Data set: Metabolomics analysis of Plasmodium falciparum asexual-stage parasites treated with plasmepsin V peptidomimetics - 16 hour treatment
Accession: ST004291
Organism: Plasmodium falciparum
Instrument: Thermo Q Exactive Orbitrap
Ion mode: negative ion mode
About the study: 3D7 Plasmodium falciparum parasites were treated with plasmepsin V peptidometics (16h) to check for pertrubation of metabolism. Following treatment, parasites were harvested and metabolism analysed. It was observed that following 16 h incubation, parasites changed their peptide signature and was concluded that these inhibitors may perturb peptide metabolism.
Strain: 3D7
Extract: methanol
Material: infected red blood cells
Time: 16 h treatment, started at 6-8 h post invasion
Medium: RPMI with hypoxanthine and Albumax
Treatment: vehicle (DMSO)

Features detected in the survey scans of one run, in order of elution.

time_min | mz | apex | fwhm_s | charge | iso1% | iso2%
21.69 | 299.858 | 1.5e5 | 60 | - | - | -
21.69 | 208.916 | 7.0e4 | 76 | - | - | -
21.70 | 290.868 | 1.6e5 | 72 | 1 | 29 | -
21.70 | 267.872 | 9.0e4 | 65 | - | - | -
21.70 | 278.864 | 5.8e4 | 70 | - | - | -
21.74 | 266.872 | 1.2e5 | 52 | - | - | -
21.74 | 222.930 | 9.7e4 | 63 | 1 | 14 | -
21.75 | 238.908 | 3.3e5 | 76 | - | - | -
21.75 | 249.884 | 2.6e5 | 65 | - | - | -
21.77 | 148.962 | 1.2e5 | 93 | - | - | -
21.77 | 338.837 | 7.0e4 | 168 | - | - | -
21.77 | 241.895 | 5.9e4 | 55 | 2 | 21 | -
21.89 | 306.924 | 6.9e4 | 11 | - | - | -
21.94 | 318.858 | 2.9e5 | 13 | - | - | -
21.96 | 370.970 | 1.1e5 | 24 | 1 | 10 | -
21.96 | 352.987 | 6.7e4 | 25 | - | - | -
21.98 | 267.008 | 1.1e5 | 20 | 1 | 9 | -
21.98 | 340.976 | 6.2e4 | 24 | - | - | -
21.99 | 419.078 | 7.9e4 | 11 | 1 | 8 | 36
21.99 | 485.049 | 7.1e4 | 13 | 1 | 19 | -
22.01 | 271.023 | 1.6e5 | 16 | 1 | 10 | -
22.01 | 487.306 | 1.4e5 | 12 | 1 | 30 | 38
22.03 | 279.019 | 2.1e5 | 20 | 1 | 6 | -
22.03 | 514.328 | 2.1e5 | 15 | 1 | 26 | -
22.03 | 304.998 | 1.5e5 | 21 | 1 | 8 | -
22.03 | 319.130 | 1.2e5 | 10 | 1 | 12 | -
22.03 | 393.099 | 1.0e5 | 11 | - | - | -
22.06 | 408.929 | 1.3e5 | 10 | - | - | -
22.06 | 398.825 | 7.1e4 | 11 | - | - | -
22.10 | 260.873 | 8.2e4 | 10 | - | - | -
22.12 | 158.925 | 7.7e4 | 17 | - | - | -
22.12 | 146.921 | 7.5e4 | 13 | - | - | -
22.12 | 118.942 | 6.2e4 | 17 | - | - | -
22.13 | 276.837 | 8.4e4 | 8 | - | - | -
22.13 | 196.895 | 6.1e4 | 12 | - | - | -
22.15 | 294.849 | 8.0e4 | 14 | - | - | -
22.27 | 272.865 | 8.0e4 | 28 | - | - | -
22.32 | 267.872 | 6.2e4 | 22 | - | - | -
22.39 | 299.858 | 1.1e5 | 18 | - | - | -
22.58 | 384.986 | 9.4e4 | 21 | - | - | -
22.60 | 487.306 | 8.4e4 | 15 | 1 | 33 | 34
22.61 | 293.035 | 1.5e5 | 19 | 1 | 8 | -
22.61 | 319.014 | 1.4e5 | 18 | - | - | -
22.61 | 354.992 | 6.3e4 | 20 | - | - | -
22.61 | 96.960 | 6.1e4 | 58 | - | - | -
22.63 | 285.038 | 1.1e5 | 18 | - | - | -
22.63 | 281.023 | 1.1e5 | 18 | 1 | 10 | -
22.65 | 514.328 | 1.6e5 | 17 | 1 | 28 | 6
22.65 | 367.003 | 5.9e4 | 19 | - | - | -
22.70 | 313.932 | 6.5e4 | 21 | - | - | -
22.73 | 264.952 | 1.7e5 | 159 | - | - | -
22.96 | 226.895 | 2.2e5 | 106 | - | - | -
23.06 | 232.896 | 1.0e5 | 67 | - | - | -
23.15 | 192.920 | 1.1e5 | 104 | - | - | -
23.15 | 382.818 | 6.2e4 | 65 | - | - | -
23.16 | 292.869 | 8.4e4 | 64 | - | - | -
23.35 | 266.872 | 1.2e5 | 69 | - | - | -
23.39 | 168.961 | 1.1e5 | 235 | - | - | -
23.42 | 249.884 | 1.9e5 | 65 | - | - | -
23.44 | 299.858 | 1.3e5 | 63 | - | - | -
23.52 | 282.870 | 7.2e4 | 62 | - | - | -
23.56 | 267.872 | 7.5e4 | 62 | - | - | -
23.59 | 94.993 | 7.1e4 | 67 | - | - | -
23.75 | 94.993 | 7.4e4 | 57 | - | - | -
23.94 | 309.030 | 8.1e4 | 31 | - | - | -
23.99 | 195.086 | 1.3e5 | 28 | - | - | -
24.00 | 295.034 | 1.2e5 | 34 | - | - | -
24.02 | 347.216 | 1.4e5 | 20 | 1 | 15 | -
24.02 | 514.327 | 9.1e4 | 23 | - | - | -
24.04 | 385.163 | 1.8e5 | 21 | - | - | -
24.04 | 271.082 | 7.2e4 | 29 | - | - | -
24.04 | 347.020 | 6.5e4 | 33 | - | - | -
24.06 | 364.987 | 6.2e4 | 34 | - | - | -
24.09 | 131.083 | 3.3e5 | 24 | - | - | -
24.09 | 303.030 | 2.3e5 | 33 | 1 | 10 | -
24.09 | 441.121 | 1.1e5 | 22 | - | - | -
24.11 | 174.101 | 5.8e4 | 23 | - | - | -
24.14 | 376.998 | 6.1e4 | 33 | - | - | -
24.16 | 335.917 | 7.3e4 | 43 | - | - | -
24.18 | 294.949 | 7.9e4 | 37 | - | - | -
24.43 | 116.929 | 1.4e5 | 526 | - | - | -
24.76 | 94.993 | 7.6e4 | 69 | - | - | -
25.03 | 267.872 | 7.0e4 | 168 | - | - | -
25.15 | 292.869 | 5.9e4 | 133 | - | - | -
25.52 | 134.961 | 1.3e5 | 431 | - | - | -
26.24 | 100.986 | 6.9e4 | 86 | - | - | -
26.32 | 222.930 | 1.1e5 | 168 | - | - | -
26.44 | 338.840 | 1.1e5 | 146 | - | - | -
26.46 | 390.814 | 6.2e4 | 145 | - | - | -
26.50 | 258.882 | 7.5e4 | 103 | - | - | -
26.55 | 290.867 | 2.4e5 | 155 | - | - | -
26.55 | 221.898 | 8.0e4 | 103 | - | - | -
26.62 | 208.929 | 8.7e4 | 170 | - | - | -
26.63 | 266.872 | 2.3e5 | 152 | - | - | -
26.63 | 288.866 | 8.5e4 | 132 | - | - | -
26.67 | 316.846 | 7.8e4 | 143 | - | - | -
26.67 | 100.986 | 7.2e4 | 12 | - | - | -
26.67 | 366.819 | 6.0e4 | 99 | - | - | -
26.74 | 399.805 | 7.4e4 | 115 | - | - | -
26.80 | 299.858 | 2.3e5 | 151 | - | - | -
